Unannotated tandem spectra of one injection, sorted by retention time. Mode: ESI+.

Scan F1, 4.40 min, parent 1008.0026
• [84.0816,7]
• [183.1476,22]
• [188.0695,7]
• [205.0998,8]
• [211.1413,28]
• [212.1033,14]
• [212.1489,6]
• [318.1750,9]
• [325.1820,10]
• [415.2319,68]
• [416.2335,11]
• [422.2435,6]
• [535.3191,6]
• [546.2723,6]
• [905.9489,6]
• [950.9593,7]
• [998.9828,6]
• [1008.0040,100]

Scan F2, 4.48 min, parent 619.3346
• [120.0802,83]
• [169.0967,14]
• [204.1330,15]
• [217.1325,33]
• [219.1482,100]
• [220.1509,13]
• [227.1022,44]
• [245.1274,22]
• [247.1430,59]
• [326.1699,33]
• [351.2017,22]
• [393.9701,15]
• [455.9861,14]
• [460.7472,15]
• [475.9940,14]
• [477.9880,28]
• [540.0049,66]
• [558.0152,22]

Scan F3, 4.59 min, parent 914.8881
• [86.0968,11]
• [157.1303,23]
• [183.1494,31]
• [185.0896,6]
• [185.1272,18]
• [187.1398,7]
• [203.1412,8]
• [211.1448,33]
• [212.1455,8]
• [298.2120,6]
• [300.1914,100]
• [301.1947,17]
• [383.2346,5]
• [413.2407,19]
• [687.3658,6]
• [767.3873,6]
• [823.9179,6]
• [859.9271,7]

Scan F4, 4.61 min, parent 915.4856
• [70.0672,7]
• [86.0977,7]
• [129.1038,7]
• [157.1334,31]
• [158.1376,8]
• [183.1485,38]
• [184.1512,9]
• [185.1287,30]
• [203.1377,7]
• [211.1437,34]
• [284.1235,15]
• [284.1595,7]
• [298.2107,9]
• [300.1908,100]
• [301.1960,24]
• [399.2580,6]
• [413.2378,12]
• [824.4246,7]

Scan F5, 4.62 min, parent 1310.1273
• [183.1485,10]
• [211.1445,13]
• [318.1799,7]
• [415.2335,57]
• [416.2373,16]
• [490.2310,6]
• [534.2245,6]
• [546.2758,10]
• [605.2580,33]
• [606.2595,8]
• [690.3467,15]
• [700.3285,7]
• [718.3419,51]
• [719.3436,17]
• [929.4371,9]
• [1102.5189,8]
• [1139.5702,8]
• [1310.1272,100]

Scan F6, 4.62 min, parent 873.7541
• [70.0665,14]
• [146.0604,12]
• [159.0897,18]
• [183.1482,48]
• [188.0701,80]
• [189.0738,11]
• [205.0970,52]
• [211.1434,43]
• [212.1014,21]
• [318.1830,19]
• [415.2338,100]
• [416.2403,32]
• [465.2202,11]
• [534.2148,23]
• [605.2546,26]
• [690.3508,17]
• [718.3448,45]
• [719.3456,25]

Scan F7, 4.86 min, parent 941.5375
• [136.0742,56]
• [169.1329,19]
• [181.0971,35]
• [211.1425,15]
• [231.1707,17]
• [258.1070,14]
• [275.1036,14]
• [292.1274,100]
• [293.1322,18]
• [421.1715,60]
• [422.1736,15]
• [441.3046,30]
• [617.2902,18]
• [730.3744,17]
• [730.9562,26]
• [731.4534,17]
• [825.9506,16]
• [941.5383,70]

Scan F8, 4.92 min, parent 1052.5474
• [217.1329,16]
• [227.1022,23]
• [245.1279,21]
• [318.1819,13]
• [326.1682,32]
• [415.2339,11]
• [471.2227,20]
• [491.2502,81]
• [492.2534,25]
• [562.2992,20]
• [570.2962,13]
• [638.3178,12]
• [735.3704,100]
• [736.3756,39]
• [806.4163,18]
• [807.4114,13]
• [887.4669,22]
• [1052.5490,69]

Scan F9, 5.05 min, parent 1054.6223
• [136.0746,31]
• [199.1806,15]
• [227.1753,41]
• [258.1083,15]
• [292.1285,38]
• [293.1330,12]
• [390.2370,19]
• [421.1728,34]
• [428.2117,13]
• [441.3063,36]
• [518.2988,25]
• [534.2570,18]
• [619.3466,12]
• [647.3397,63]
• [648.3458,20]
• [956.5439,16]
• [996.0858,13]
• [1054.6205,100]

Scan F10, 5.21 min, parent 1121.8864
• [120.0800,63]
• [136.0747,58]
• [169.1330,88]
• [185.1636,70]
• [197.1273,90]
• [213.1589,78]
• [231.1705,82]
• [258.1066,60]
• [292.1284,73]
• [310.2118,92]
• [421.1725,64]
• [441.3078,98]
• [730.9522,100]
• [731.4567,95]
• [744.0800,60]
• [1008.5457,55]
• [1008.8851,60]
• [1094.6760,66]

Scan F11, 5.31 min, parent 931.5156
• [86.0966,47]
• [136.0747,70]
• [143.1175,85]
• [169.1329,46]
• [211.1435,44]
• [231.1695,100]
• [233.1282,96]
• [258.1075,48]
• [261.1228,60]
• [292.1280,53]
• [613.7996,53]
• [614.3028,45]
• [649.3227,98]
• [649.8231,73]
• [722.8563,50]
• [734.3729,48]
• [779.3947,53]
• [779.9016,47]

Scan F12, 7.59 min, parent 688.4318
• [133.0847,4]
• [144.0777,2]
• [177.1097,2]
• [333.1921,2]
• [688.4282,100]

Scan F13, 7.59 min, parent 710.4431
• [184.0730,9]
• [707.4215,4]
• [707.5077,5]
• [710.4407,100]

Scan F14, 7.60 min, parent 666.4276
• [133.0843,100]
• [144.0786,89]
• [177.1100,89]
• [333.1869,79]
• [663.4168,53]

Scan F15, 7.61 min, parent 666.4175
• [89.0596,3]
• [133.0828,5]
• [184.0736,3]
• [666.4177,100]

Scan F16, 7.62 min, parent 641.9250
• [133.0850,100]
• [144.0754,57]
• [639.4031,76]
• [640.4099,66]

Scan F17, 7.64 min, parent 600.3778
• [144.0771,3]
• [166.0877,2]
• [377.2114,2]
• [597.3696,2]
• [597.8713,2]
• [600.3763,100]

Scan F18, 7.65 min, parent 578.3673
• [89.0594,2]
• [133.0855,1]
• [144.0755,3]
• [575.3521,1]
• [575.4194,2]
• [575.8567,2]
• [578.3643,100]

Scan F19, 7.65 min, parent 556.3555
• [89.0603,3]
• [133.0863,2]
• [333.1877,2]
• [553.3422,3]
• [553.8408,2]
• [556.3524,100]

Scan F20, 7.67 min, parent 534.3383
• [89.0572,2]
• [133.0852,2]
• [531.3839,4]
• [531.8309,3]
• [534.3386,100]

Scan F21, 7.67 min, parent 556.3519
• [553.3413,4]
• [556.3506,100]

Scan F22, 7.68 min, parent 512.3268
• [89.0585,3]
• [509.8190,5]
• [512.3249,100]

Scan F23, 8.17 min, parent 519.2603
• [251.0418,3]
• [307.1087,12]
• [363.1692,11]
• [364.1813,3]
• [519.2604,100]

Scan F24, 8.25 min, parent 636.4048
• [519.2682,5]
• [636.4070,100]

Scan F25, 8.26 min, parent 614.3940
• [614.3931,100]

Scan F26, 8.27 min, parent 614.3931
• [614.3925,100]

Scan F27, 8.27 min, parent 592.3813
• [184.0725,12]
• [592.3799,100]

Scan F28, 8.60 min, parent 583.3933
• [583.3947,100]

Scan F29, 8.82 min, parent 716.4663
• [184.0728,100]
• [339.2924,9]
• [577.5283,6]
• [716.4692,11]

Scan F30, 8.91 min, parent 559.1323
• [357.0638,5]
• [559.1317,100]

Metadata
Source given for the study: food metagenome
MS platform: maXis
Method: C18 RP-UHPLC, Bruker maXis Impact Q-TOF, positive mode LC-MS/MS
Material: food and beverage
Extract: ethanol
Title: Global Foodomics dataset 3500
MassIVE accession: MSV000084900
